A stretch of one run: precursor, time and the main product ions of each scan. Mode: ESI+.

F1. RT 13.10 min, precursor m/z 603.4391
129.983 6
130.160 6
158.960 5
181.981 7
187.061 6
197.977 11
199.001 6
212.059 6
221.142 8
226.953 7
239.162 6
265.953 7
295.225 6
319.232 6
360.749 6
386.252 6
390.236 6
400.207 9
432.351 8
435.253 6
490.444 6
504.870 9
507.377 8
515.484 6
517.302 6
519.209 6
533.451 7
545.294 7
569.834 6
575.382 9
580.660 7
600.042 9
601.310 6
601.468 19
601.525 13
603.444 100

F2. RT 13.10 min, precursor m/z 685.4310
151.039 8
214.014 8
225.036 10
266.999 7
281.040 7
283.263 8
297.273 9
301.211 7
311.285 9
380.900 8
404.976 9
410.127 8
413.252 6
421.940 7
435.294 9
437.186 8
459.218 9
460.323 8
479.295 10
496.329 8
497.140 10
532.330 8
597.547 7
599.423 9
599.876 8
619.521 11
620.416 8
642.433 10
650.421 22
650.882 9
650.900 6
651.391 10
661.657 10
682.944 7
683.405 10
685.432 100

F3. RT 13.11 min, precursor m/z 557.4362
126.087 9
216.924 7
233.112 6
237.070 9
247.138 6
251.124 7
256.199 9
264.135 6
279.154 8
300.080 7
301.150 7
301.210 100
302.211 25
303.214 22
323.160 8
340.199 6
349.237 8
359.069 7
425.956 7
435.241 7
450.266 6
451.513 7
457.062 9
492.704 7
499.433 6
525.829 6
527.675 9
528.237 7
544.220 7
551.965 7
554.165 7
554.371 7
554.418 10
555.322 7
555.360 7
557.435 54

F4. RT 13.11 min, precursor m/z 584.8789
128.952 11
129.983 8
174.939 7
226.951 6
242.927 10
250.173 10
282.281 7
311.292 9
313.276 7
315.205 7
344.134 8
351.252 10
351.689 9
368.384 7
446.373 8
453.130 7
487.843 11
498.326 8
518.344 9
519.287 10
519.441 9
526.450 7
538.543 20
554.373 13
564.534 10
581.294 8
582.393 8
582.492 8
582.705 7
584.883 100

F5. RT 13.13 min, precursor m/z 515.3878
116.052 3
122.098 3
158.965 2
217.916 3
226.954 2
247.207 3
310.924 3
344.290 3
362.377 3
427.182 2
436.325 2
441.187 3
447.358 3
461.127 4
471.225 3
479.993 3
512.610 2
513.415 13
513.621 4
515.390 100

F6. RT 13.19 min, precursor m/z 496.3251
121.012 6
128.147 7
156.140 11
158.965 44
172.122 16
226.900 7
226.951 100
236.054 6
266.141 8
285.021 7
308.112 10
320.857 8
323.185 6
354.110 8
360.232 7
413.205 8
426.446 10
429.274 6
455.134 14
457.118 7
457.343 8
458.127 7
485.832 10
494.547 7
494.579 8
496.329 50

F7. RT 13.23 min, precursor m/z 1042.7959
129.987 11
158.963 33
181.928 13
202.800 10
226.950 100
226.999 10
227.949 18
228.961 10
268.963 12
298.967 9
301.212 9
311.935 12
333.946 11
360.764 12
362.923 24
379.918 8
380.286 9
430.910 63
431.923 22
437.161 10
455.123 10
466.187 9
498.901 26
508.081 10
519.286 10
558.224 9
559.504 16
566.891 12
603.200 8
634.790 9
641.130 9
665.851 9
770.528 10
846.078 9
1040.599 12
1042.809 9

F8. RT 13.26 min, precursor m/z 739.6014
124.103 4
197.973 6
221.870 5
226.949 15
230.155 4
230.258 5
243.928 4
247.134 4
264.792 4
265.966 17
267.223 5
302.028 4
311.116 4
324.994 5
338.076 4
342.058 4
357.818 6
371.161 5
381.012 4
381.297 100
381.381 5
382.298 40
383.339 4
385.231 5
385.317 4
388.869 4
484.323 4
486.309 5
488.885 5
493.269 5
561.861 4
611.426 4
736.007 4
736.513 7
737.518 7
737.558 4

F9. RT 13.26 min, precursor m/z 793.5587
125.939 7
129.989 9
172.107 7
183.949 8
184.890 8
202.902 7
226.946 9
227.956 7
232.921 7
247.044 6
256.951 9
362.927 6
367.799 6
385.179 9
431.354 9
435.248 8
441.304 5
453.158 8
454.835 6
456.832 9
479.312 7
493.437 6
539.924 7
576.394 10
592.862 7
615.784 7
619.441 7
698.479 8
727.479 8
750.516 8
755.437 6
787.800 7
793.561 100

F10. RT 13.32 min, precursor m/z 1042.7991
127.982 9
129.984 8
158.965 10
226.950 100
227.952 16
242.924 8
265.965 22
275.194 8
294.941 23
362.926 31
363.929 15
409.039 8
422.017 9
427.872 8
430.908 53
431.914 25
432.910 8
455.178 9
465.882 9
498.899 45
499.842 10
503.859 9
507.404 10
539.896 8
566.884 32
574.890 8
576.930 8
635.527 8
638.044 9
702.864 15
706.830 8
719.341 10
771.854 8
796.584 8
809.205 9
876.780 8

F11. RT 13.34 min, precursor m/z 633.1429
112.000 5
129.983 5
142.117 4
158.964 58
162.942 5
176.974 4
184.891 5
212.172 6
226.952 82
227.954 7
265.958 6
272.987 4
294.866 5
299.062 7
301.205 5
349.334 5
362.939 5
385.748 4
399.205 4
406.018 5
418.309 4
433.188 4
455.663 4
479.038 5
481.210 5
487.412 5
503.217 5
558.714 5
562.876 7
577.160 5
598.907 5
617.183 5
631.116 6
631.454 8
633.150 100

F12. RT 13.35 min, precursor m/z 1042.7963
160.964 7
165.165 7
197.026 7
226.952 100
227.949 14
234.994 7
242.930 7
244.965 6
256.139 9
265.946 6
294.939 24
295.930 9
326.054 8
336.925 7
362.923 50
363.923 6
371.071 7
381.184 7
409.370 6
427.116 6
430.910 31
469.929 6
473.816 7
498.898 26
499.903 7
501.254 9
534.316 7
563.065 8
566.897 13
571.874 8
634.882 7
635.554 7
636.753 6
897.548 7
989.845 7
1012.200 8

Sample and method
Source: Psychotria hoffmannseggiana
Mass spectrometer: impact
Preparation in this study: Plant extracts analysed at 10x, 20x or 100x dilution by LC-MS/MS on a Bruker impact QTOF.
Dose: 100x dilution
Material: plant extract
Title: Psychotria Plant Extracts
Tags: Psychotria, Plant
